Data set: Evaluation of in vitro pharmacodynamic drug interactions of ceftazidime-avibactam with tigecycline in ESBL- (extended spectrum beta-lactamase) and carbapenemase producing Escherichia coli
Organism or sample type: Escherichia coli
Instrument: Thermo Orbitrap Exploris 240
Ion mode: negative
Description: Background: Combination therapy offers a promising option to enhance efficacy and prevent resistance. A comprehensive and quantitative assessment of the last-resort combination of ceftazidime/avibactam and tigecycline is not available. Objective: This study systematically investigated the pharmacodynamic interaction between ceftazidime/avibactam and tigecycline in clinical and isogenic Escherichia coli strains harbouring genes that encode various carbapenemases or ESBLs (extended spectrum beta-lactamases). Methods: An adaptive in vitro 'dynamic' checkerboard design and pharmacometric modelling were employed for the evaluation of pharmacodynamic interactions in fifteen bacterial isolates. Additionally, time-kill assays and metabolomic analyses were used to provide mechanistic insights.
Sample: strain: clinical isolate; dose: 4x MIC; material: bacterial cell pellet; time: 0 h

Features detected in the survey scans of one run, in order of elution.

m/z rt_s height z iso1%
667.5459 43 8.3e4 - -
233.1548 43 2.1e6 1 18
65.0146 43 2.1e6 - -
83.0251 43 1.2e6 - -
417.3227 43 1.0e6 1 18
420.2509 43 9.2e5 1 36
389.2914 43 7.0e5 1 34
453.3953 43 6.9e5 1 31
353.3429 43 6.5e5 1 33
317.1395 43 6.3e5 1 23
321.2107 43 6.1e5 - -
437.2410 43 3.7e5 - -
349.2420 43 3.3e5 - -
415.3071 43 2.9e5 - -
453.2356 43 2.5e5 - -
262.1813 43 1.9e5 - -
428.3386 43 1.8e5 - -
219.1755 43 1.8e5 - -
415.3435 43 1.4e5 - -
403.3436 43 1.3e5 - -
403.3068 43 1.3e5 - -
703.7330 43 1.1e5 - -
451.4163 43 1.1e5 - -
248.1657 44 1.1e6 1 13
221.1548 44 9.1e5 1 12
412.3437 44 5.3e5 - -
167.8368 44 4.7e5 - -
406.2351 44 4.7e5 - -
714.4514 44 4.7e5 - -
787.5120 44 4.1e5 1 48
167.1443 44 4.0e5 - -
320.1617 44 2.4e5 - -
359.2808 44 2.4e5 - -
317.2699 44 2.3e5 - -
295.1663 44 2.1e5 - -
435.2249 44 2.0e5 - -
410.2036 44 1.8e5 - -
247.1705 44 1.8e5 - -
357.2651 44 1.8e5 - -
373.2602 44 1.7e5 - -
375.3122 44 1.6e5 - -
293.1797 45 1.6e6 - -
193.0872 45 1.2e6 - -
379.2528 45 1.2e6 1 20
337.3115 45 1.2e6 - -
381.2323 45 1.1e6 - -
337.2058 45 1.0e6 1 15
295.2642 45 9.1e5 1 24
309.2800 45 8.6e5 1 31
658.5163 45 7.5e5 1 40
240.0594 45 6.3e5 - -
381.3379 45 5.0e5 1 29
254.1399 45 4.7e5 - -
225.1498 45 3.8e5 - -
136.8918 45 3.7e5 - -
489.3253 45 3.7e5 - -
425.3641 45 3.5e5 - -
224.0280 45 3.5e5 - -
700.4358 45 3.4e5 1 62
197.0974 45 2.8e5 - -
357.3015 45 2.3e5 - -
815.5435 45 2.2e5 - -
333.2651 45 2.2e5 - -
395.3536 45 1.9e5 - -
358.2967 45 1.2e5 - -
319.2314 45 1.6e6 1 18
309.1744 45 1.4e6 1 21
410.2221 45 1.2e6 1 28
120.9013 45 9.0e5 - -
377.2370 45 6.6e5 - -
353.3066 45 6.1e5 - -
425.2584 45 6.1e5 - -
567.5357 45 4.8e5 - -
63.8087 45 4.5e5 - -
303.2330 45 4.5e5 - -
191.1079 45 4.4e5 - -
367.2319 45 3.7e5 - -
70.8167 45 3.4e5 - -
417.2121 45 3.1e5 - -
656.5002 45 2.3e5 - -
314.1611 45 2.2e5 - -
322.1661 45 2.2e5 - -
70.8163 45 2.0e5 - -
253.1809 45 1.4e5 - -
353.2703 45 1.4e5 - -
351.2213 46 1.3e6 1 33
249.1498 46 1.1e6 - -
134.8948 46 1.0e6 - -
539.5045 46 9.8e5 1 41
630.4849 46 9.6e5 1 32
353.2008 46 7.3e5 1 26
537.4890 46 5.4e5 - -
301.2173 46 3.7e5 - -
355.3223 46 2.9e5 - -
341.3063 46 2.8e5 - -
565.5204 46 2.7e5 - -
403.2706 46 2.1e5 - -
469.2841 46 2.0e5 - -
365.2371 46 1.9e5 - -
511.4734 46 7.6e5 1 38
